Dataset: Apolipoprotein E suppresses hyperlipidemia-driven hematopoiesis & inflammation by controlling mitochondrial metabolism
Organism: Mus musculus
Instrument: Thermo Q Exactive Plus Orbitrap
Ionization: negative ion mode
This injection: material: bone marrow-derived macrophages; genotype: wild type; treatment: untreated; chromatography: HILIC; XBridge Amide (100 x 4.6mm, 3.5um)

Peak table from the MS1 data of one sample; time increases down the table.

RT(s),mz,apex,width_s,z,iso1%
461,783.0119,6.4e4,36,-,-
461,305.9770,6.0e4,36,-,-
461,62.0058,5.8e4,43,-,-
463,61.9906,9.1e4,5,-,-
465,458.1069,2.5e5,10,1,23
465,693.3408,1.1e5,43,-,-
465,97.9650,8.4e4,26,-,-
465,61.9709,6.3e4,31,-,-
466,74.9404,1.3e6,8,-,-
466,516.6584,8.4e4,8,-,-
466,381.4881,6.9e4,43,-,-
466,127.9436,6.2e4,52,-,-
468,462.9899,1.8e5,50,-,-
468,464.9869,1.1e5,45,1,37
468,697.3346,6.8e4,38,-,-
468,445.3220,6.2e4,27,-,-
468,437.4869,6.1e4,41,-,-
468,428.3203,6.1e4,45,-,-
468,642.3328,5.8e4,14,-,-
468,676.3395,5.5e4,34,-,-
468,785.0096,5.4e4,8,-,-
470,140.9761,1.1e6,55,-,-
470,142.9731,1.0e6,55,-,-
470,193.9794,5.8e5,53,-,-
470,133.0144,4.4e5,25,-,-
470,197.9735,3.8e5,53,-,-
470,144.9702,3.1e5,55,-,-
470,329.4833,2.5e5,48,-,-
470,328.4848,2.2e5,46,-,-
470,356.9836,2.0e5,50,-,-
470,301.9831,1.6e5,50,-,-
470,303.9802,1.5e5,45,-,-
470,248.9796,1.5e5,48,-,-
470,108.9199,1.4e5,55,-,-
470,838.0148,1.3e5,29,1,55
470,515.9927,1.1e5,9,-,-
470,250.9766,1.1e5,45,-,-
470,696.0037,1.1e5,43,-,-
470,500.9879,1.1e5,29,-,-
470,382.4866,9.8e4,29,-,-
470,246.9825,9.3e4,46,-,-
470,460.9929,8.7e4,48,-,-
470,407.9898,8.4e4,48,-,-
470,490.4901,8.2e4,45,-,-
470,837.0169,8.2e4,24,-,-
470,517.3256,7.7e4,7,-,-
470,838.6808,7.2e4,24,3,98
470,411.9842,6.8e4,27,-,-
470,445.9881,6.2e4,22,-,-
471,125.9466,1.8e5,52,-,-
471,696.6695,9.6e4,45,-,-
471,384.4836,8.2e4,29,-,-
471,435.4897,8.0e4,29,-,-
471,171.0413,7.6e4,19,-,-
471,410.9851,5.6e4,50,-,-
473,124.9917,2.1e5,8,-,-
473,128.0395,1.8e5,50,-,-
475,252.9418,8.9e5,10,-,-
475,167.9894,7.8e5,8,-,-
475,330.9195,4.6e5,8,1,30
475,369.0690,4.2e5,7,-,-
475,254.9388,3.7e5,10,-,-
475,173.9682,2.9e5,17,-,-
475,251.9454,2.7e5,12,-,-
475,312.9089,2.4e5,8,-,-
475,169.9864,2.2e5,10,-,-
475,253.9419,2.0e5,10,-,-
475,127.7355,1.5e5,55,-,-
475,127.8844,1.5e5,10,-,-
475,61.8874,1.2e5,25,-,-
477,136.8633,1.4e6,47,-,-
477,288.9862,1.3e6,7,-,-
477,130.8894,1.3e6,10,-,-
477,211.0090,1.2e6,7,-,-
477,322.0776,1.2e6,8,-,-
477,201.0772,1.1e6,8,-,-
477,128.8924,1.1e6,8,1,18
477,210.9319,1.1e6,18,-,-
477,192.9983,1.1e6,7,-,-
477,187.0609,1.0e6,10,-,-
477,177.0772,9.9e5,7,-,-
477,215.0676,9.7e5,8,-,-
477,89.1121,9.6e5,7,-,-
477,174.9646,9.5e5,18,1,12
477,115.0766,8.6e5,7,-,-
477,114.0246,8.1e5,8,-,-
477,185.0824,7.6e5,7,-,-
477,146.8669,7.2e5,12,-,-
477,161.0823,6.4e5,8,-,-
477,166.8358,6.4e5,10,-,-
477,203.0928,6.2e5,20,-,-
477,144.8699,6.1e5,15,-,-
477,273.1345,5.9e5,20,-,-
477,73.0297,5.6e5,67,-,-
477,129.0923,5.4e5,7,-,-
477,257.1032,5.3e5,7,-,-
477,321.0815,5.1e5,7,-,-
477,148.9912,4.7e5,7,-,-
477,243.1239,4.6e5,7,-,-
477,251.1058,4.6e5,7,-,-
477,276.9783,4.4e5,10,-,-
477,229.1349,4.0e5,12,-,-
477,314.9829,3.9e5,7,-,-
477,191.0927,3.7e5,8,-,-
477,255.0352,3.6e5,7,-,-
477,271.1190,3.5e5,7,-,-
477,99.0451,3.4e5,10,-,-
477,392.9605,3.3e5,5,-,-
477,245.1396,3.2e5,25,-,-
477,291.2101,3.2e5,15,-,-
477,217.1085,3.0e5,8,-,-
477,269.9793,3.0e5,7,-,-
477,225.0442,3.0e5,8,-,-
477,235.0615,2.7e5,8,-,-
477,175.0979,2.7e5,12,-,-
477,188.0930,2.6e5,18,-,-
477,343.0895,2.6e5,13,-,-
477,166.0642,2.6e5,29,-,-
477,209.9345,2.5e5,16,-,-
477,168.8324,2.4e5,10,-,-
477,237.0052,2.4e5,7,-,-
477,227.1292,2.3e5,7,-,-
477,331.0335,2.3e5,7,-,-
477,174.0411,2.1e5,25,-,-
477,135.9028,2.0e5,7,-,-
477,166.0276,2.0e5,7,-,-
477,132.0303,2.0e5,10,-,-
477,225.0771,1.9e5,7,-,-
477,231.1238,1.8e5,28,-,-
477,313.9863,1.8e5,5,-,-
477,148.8640,1.8e5,15,-,-
477,227.0928,1.8e5,25,-,-
477,195.0431,1.7e5,17,-,-
477,213.1135,1.7e5,21,-,-
477,167.0464,1.7e5,20,-,-
477,278.9752,1.6e5,8,-,-
477,128.3357,1.6e5,31,-,-
477,103.0037,1.6e5,25,-,-
477,201.0883,1.4e5,15,-,-
477,283.1191,1.4e5,5,-,-
477,202.0724,1.4e5,10,-,-
477,99.9258,1.4e5,12,-,-
477,163.0404,1.2e5,51,-,-
478,164.8398,1.3e6,10,-,-
478,387.0795,1.2e6,12,1,17
478,103.0401,1.2e6,36,-,-
478,112.9857,1.1e6,55,-,-
478,89.0020,1.1e6,8,-,-
478,249.0791,8.9e5,7,-,-
478,137.8920,8.1e5,23,-,-
478,186.5128,7.7e5,7,-,-
478,89.0209,7.0e5,7,-,-
478,222.0120,6.9e5,5,-,-
478,187.5743,6.9e5,7,-,-
478,168.9145,6.9e5,16,-,-
478,102.0197,6.6e5,38,-,-
478,89.0466,6.2e5,8,-,-
478,177.0407,6.0e5,15,-,-
478,88.9367,5.9e5,12,-,-
478,216.0880,5.7e5,11,-,-
478,166.0093,5.3e5,37,-,-
478,115.0038,5.0e5,44,-,-
478,89.0188,4.2e5,7,-,-
478,185.0458,4.2e5,8,-,-
478,172.0983,3.6e5,28,-,-
478,243.0626,3.4e5,12,-,-
478,165.0111,3.1e5,10,-,-
478,138.8904,2.8e5,5,-,-
478,199.0978,2.7e5,12,-,-
478,175.0422,2.7e5,7,-,-
478,319.2416,2.4e5,25,-,-
478,188.9512,2.2e5,16,-,-
478,213.0047,2.2e5,7,-,-
478,184.8320,2.0e5,20,-,-
478,211.0734,1.9e5,8,-,-
478,138.8604,1.9e5,45,-,-
478,127.0402,1.9e5,25,-,-
478,152.0122,1.8e5,15,-,-
478,127.7363,1.7e5,15,-,-
478,128.3371,1.7e5,18,-,-
478,209.0589,1.7e5,8,-,-
478,239.1291,1.7e5,43,-,-
478,112.9994,1.7e5,35,-,-
478,62.0899,1.3e5,30,-,-
478,194.0594,1.2e5,10,-,-
478,189.1135,1.2e5,28,-,-
478,100.0405,1.1e5,23,-,-
478,209.0952,1.1e5,15,-,-
478,233.0668,1.1e5,16,-,-
478,128.0421,1.0e5,27,-,-
480,146.9833,1.0e6,10,-,-
480,129.0195,7.6e5,15,-,-
480,162.9572,7.6e5,8,-,-
480,157.0621,7.0e5,11,-,-
480,96.9221,6.5e5,20,-,-
480,105.0194,5.9e5,31,-,-
480,147.0302,4.1e5,16,-,-
480,148.9804,3.7e5,8,-,-
480,287.0582,3.7e5,7,-,-
480,182.9474,2.9e5,7,-,-
